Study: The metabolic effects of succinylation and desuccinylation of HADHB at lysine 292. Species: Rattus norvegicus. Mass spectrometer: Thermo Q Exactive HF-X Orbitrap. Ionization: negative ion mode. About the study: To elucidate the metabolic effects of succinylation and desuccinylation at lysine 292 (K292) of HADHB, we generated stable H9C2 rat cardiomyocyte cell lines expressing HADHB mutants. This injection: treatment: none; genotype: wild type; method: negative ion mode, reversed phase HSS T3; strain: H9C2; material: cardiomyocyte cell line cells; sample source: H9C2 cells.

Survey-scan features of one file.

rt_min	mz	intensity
0.05	85.0032	1.0e6
0.05	92.0242	7.1e5
0.05	107.0241	5.7e5
0.05	155.0454	5.0e5
0.06	83.0241	6.1e6
0.06	82.0287	5.1e5
0.15	89.9948	1.0e6
0.16	92.0105	6.8e5
0.29	83.0241	6.0e6
0.29	88.0030	9.6e5
0.34	115.0502	4.8e5
0.35	89.9948	1.1e6
0.58	169.0609	4.6e5
0.59	83.0241	4.7e6
0.59	374.9856	5.1e5
0.60	178.9720	6.3e6
0.60	314.9786	2.6e6
0.61	478.9849	3.9e6
0.61	171.0267	3.3e6
0.61	362.9806	3.1e6
0.61	396.9821	2.0e6
0.61	447.0353	1.7e6
0.61	143.9901	1.7e6
0.61	157.0110	1.6e6
0.61	198.9747	1.3e6
0.61	158.9379	1.2e6
0.63	444.9823	2.5e6
0.63	526.9885	2.2e6
0.63	690.9950	2.0e6
0.63	608.9931	1.7e6
0.65	320.9961	6.6e6
0.65	838.0475	5.2e6
0.65	473.1091	4.6e6
0.65	813.0177	4.2e6
0.65	555.1119	4.0e6
0.65	391.1057	2.9e6
0.65	962.0471	2.9e6
0.65	719.1172	2.9e6
0.65	373.0098	2.9e6
0.65	920.5485	2.6e6
0.65	291.0073	2.5e6
0.65	838.5384	2.4e6
0.65	76.2547	2.3e6
0.65	238.9938	2.2e6
0.65	96.7553	2.0e6
0.65	236.0644	1.9e6
0.65	541.0965	1.8e6
0.65	76.2572	1.5e6
0.65	701.0196	1.5e6
0.65	619.0210	1.4e6
0.65	295.0874	1.4e6
0.65	459.0949	1.4e6
0.65	158.2577	8.5e5
0.66	309.1034	2.7e6
0.66	127.9955	2.5e6
0.66	377.0910	1.7e6
0.66	155.0311	1.2e6
0.68	131.0815	3.2e6
0.69	114.9321	2.4e6
0.70	280.9777	6.4e6
0.71	392.8012	6.6e6
0.71	472.7417	5.6e6
0.71	296.8211	5.1e6
0.71	238.8632	3.6e6
0.71	352.8482	3.1e6
0.71	189.9882	2.3e6
0.73	528.6521	6.5e6
0.73	506.6725	5.7e6
0.73	427.7060	5.5e6
0.73	154.0614	4.9e6
0.73	514.6471	4.3e6
0.73	472.6946	3.6e6
0.73	216.8801	3.6e6
0.73	370.7496	3.0e6
0.73	366.7565	2.2e6
0.73	131.9822	1.6e6
0.74	486.6647	6.3e6
0.74	796.4169	5.7e6
0.74	544.6256	5.3e6
0.74	792.4246	5.3e6
0.74	602.5886	5.2e6
0.74	156.8770	5.1e6
0.74	485.6655	4.7e6
0.74	812.3958	4.5e6
0.74	660.5482	4.4e6
0.74	810.3972	4.4e6
0.74	498.6396	4.2e6
0.74	346.7273	4.1e6
0.74	398.7271	3.9e6
0.74	428.7058	3.7e6
0.74	404.7325	3.6e6
0.74	296.8385	3.5e6
0.74	390.7089	3.5e6
0.74	426.7106	3.4e6
0.74	464.7222	3.2e6
0.74	678.5031	3.2e6
0.74	396.7316	3.0e6
0.74	399.7262	2.9e6
0.74	402.7378	2.9e6
0.74	366.7779	2.8e6
0.74	456.6525	2.7e6
0.74	286.8190	2.6e6
0.74	369.7477	2.4e6
0.74	368.7764	2.0e6
0.74	488.6651	1.9e6
0.75	462.6432	6.6e6
0.75	400.6911	6.1e6
0.75	518.6038	5.9e6
0.75	574.5617	5.8e6
0.75	466.7249	5.8e6
0.75	168.8571	5.6e6
0.75	228.8121	5.3e6
0.75	618.5492	5.1e6
0.75	166.8596	4.8e6
0.75	274.7926	4.7e6
0.75	484.6697	4.6e6
0.75	556.5946	4.5e6
0.75	580.5585	4.3e6
0.75	528.8827	4.1e6
0.75	404.6840	4.1e6
0.75	346.7735	3.8e6
0.75	573.6033	3.2e6
0.75	112.8951	3.2e6
0.75	398.6948	2.9e6
0.75	495.6492	2.2e6
0.75	170.8538	2.2e6
0.75	239.9245	2.2e6
0.75	297.8829	2.1e6
0.75	344.7770	2.0e6
0.75	341.9036	1.9e6
0.75	364.7799	1.9e6
0.75	348.7709	1.8e6
0.76	468.9236	5.9e6
0.76	472.9193	4.5e6
0.76	397.7292	4.4e6
0.76	448.6695	4.4e6
0.76	542.6334	3.6e6
0.76	446.7160	3.5e6
0.76	414.9611	3.3e6
0.76	406.7336	3.1e6
0.76	530.8796	3.1e6
0.76	174.0874	2.9e6
0.76	288.8161	2.5e6
0.76	522.6833	2.2e6
0.76	566.6254	1.7e6
0.76	250.8423	1.2e6
0.78	225.9852	5.7e6
0.78	239.0868	5.0e6
0.78	188.0201	3.1e6
0.78	168.0422	2.7e6
0.78	227.9828	2.6e6
0.78	168.0269	2.2e6
0.78	308.8001	1.5e6
0.78	399.8619	1.5e6
0.79	199.0363	5.6e6
0.79	283.9442	3.0e6
0.79	526.8841	2.3e6
0.79	217.0161	2.1e6
0.79	343.9003	2.1e6
0.80	174.0291	4.9e6
0.80	301.9095	4.5e6
0.80	206.0011	4.4e6
0.80	303.9074	4.2e6
0.80	146.9635	2.7e6
0.80	209.0206	2.2e6
0.80	285.9422	1.7e6
0.80	444.7211	1.5e6
0.81	210.0382	5.6e6
0.81	408.7636	4.6e6
0.81	188.0452	4.3e6
0.81	151.0617	4.2e6
0.81	240.0484	4.0e6
0.81	308.8186	3.7e6
0.81	148.0430	2.6e6
0.81	318.8675	2.6e6
0.81	354.7994	2.5e6
0.81	488.7670	2.3e6
0.81	374.8255	1.7e6
0.81	176.0265	1.7e6
0.82	338.9366	5.3e6
0.82	372.8511	5.1e6
0.82	280.9780	4.9e6
0.82	137.1301	4.7e6
0.82	258.9134	4.5e6
0.82	316.8716	4.3e6
0.82	96.9865	4.3e6
0.82	318.8855	4.1e6
0.82	346.9008	3.7e6
0.82	492.7606	3.6e6
0.82	430.8095	3.4e6
0.82	260.9766	3.3e6
0.82	306.8215	3.1e6
0.82	608.6783	3.0e6
0.82	434.8039	2.9e6
0.82	239.0759	2.0e6
0.82	349.1044	1.9e6
0.82	330.8658	1.8e6
0.84	206.9375	5.8e6
0.84	223.0186	4.8e6
0.84	115.0389	4.4e6
